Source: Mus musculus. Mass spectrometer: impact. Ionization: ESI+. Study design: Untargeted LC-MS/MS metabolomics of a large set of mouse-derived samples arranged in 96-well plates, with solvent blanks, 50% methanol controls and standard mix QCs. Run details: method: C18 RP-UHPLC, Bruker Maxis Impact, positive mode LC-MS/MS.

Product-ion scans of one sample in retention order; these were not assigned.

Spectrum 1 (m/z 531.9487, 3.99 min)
70.0643:10 120.0778:100 121.0805:11 129.0989:31 141.0986:14 169.0931:18 186.1192:13 199.1024:17 217.1280:27 219.1433:49 220.1474:8 227.0973:31 240.1271:9 245.1211:12 246.1753:7 247.1375:16 326.1639:11 516.7771:9

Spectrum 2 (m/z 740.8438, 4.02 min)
120.0789:10 166.0837:17 167.0777:12 185.0891:17 209.0857:12 217.1273:22 226.1502:30 233.0869:25 245.1223:19 263.1328:100 264.1365:24 463.1758:13 554.2323:69 555.2361:20 556.2273:12 572.2446:25 610.8013:10 714.3588:19

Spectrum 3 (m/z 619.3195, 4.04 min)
120.0776:89 141.0976:11 169.0927:13 199.1015:11 204.1290:15 217.1277:35 219.1432:100 220.1458:16 227.0972:44 245.1219:20 247.1380:56 326.1630:35 351.1941:25 460.7365:17 461.2375:11 477.9774:16 539.9920:42 558.0044:15

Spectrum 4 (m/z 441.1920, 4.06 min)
145.0241:38 146.0276:5 177.0499:100 178.0544:14 265.1475:10

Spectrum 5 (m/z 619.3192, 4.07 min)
120.0773:94 169.0929:15 204.1292:15 217.1281:36 219.1436:96 220.1466:17 227.0957:45 245.1224:21 247.1380:53 326.1637:34 351.1942:27 393.9622:24 413.9653:17 455.9761:17 475.9809:24 477.9784:41 539.9929:100 558.0029:34

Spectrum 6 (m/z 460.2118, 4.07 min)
120.0777:100 121.0815:13 267.1416:15 313.1477:8

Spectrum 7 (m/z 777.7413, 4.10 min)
86.0946:28 131.1151:39 136.0720:42 155.0776:14 175.1157:15 225.1176:22 242.1442:100 249.1532:30 268.1585:17 277.1483:24 292.1223:20 310.2071:18 351.1931:15 405.2013:60 406.2083:17 464.7421:19 530.3299:16 761.9102:15

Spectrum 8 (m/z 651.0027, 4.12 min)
70.0641:6 120.0777:100 121.0807:8 129.0987:13 141.0978:14 169.0924:18 186.1186:8 199.1034:12 217.1278:33 218.1316:7 219.1434:82 220.1462:15 227.0970:34 240.1281:6 245.1229:15 247.1379:41 248.1401:6 326.1636:18

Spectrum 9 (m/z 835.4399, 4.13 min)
136.0718:75 169.1301:24 181.0924:45 197.1235:19 229.1488:73 258.1025:14 264.1277:11 275.0969:20 292.1216:100 293.1243:17 421.1614:59 422.1637:17 617.2786:13 624.8613:28 625.3632:22 689.3834:13 730.3574:12 835.4398:53

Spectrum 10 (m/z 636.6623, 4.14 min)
86.0948:12 102.0527:16 110.0688:10 155.0880:12 226.1135:20 244.0867:13 266.1187:26 322.1803:15 323.1360:20 331.1669:12 338.1258:11 355.1522:16 358.1260:14 395.6855:14 408.2262:23 435.2597:11 436.2198:100 437.2236:24

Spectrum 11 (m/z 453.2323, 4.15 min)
70.0647:15 84.0424:15 86.0949:24 101.0676:14 120.0780:100 130.0612:18 143.1166:13 159.0880:29 166.0837:32 183.1084:14 199.1035:38 199.1767:26 217.1280:76 227.0980:59 245.1233:43 270.1169:19 326.1623:12 355.2297:15

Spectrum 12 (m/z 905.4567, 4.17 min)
217.1290:15 227.0971:38 245.1240:15 268.1603:10 326.1638:35 327.1642:8 387.2325:9 471.2121:16 491.2394:100 492.2415:27 493.2466:7 570.2789:14 571.2836:8 735.3555:61 736.3563:31 737.3608:8 740.3815:11 905.4594:27
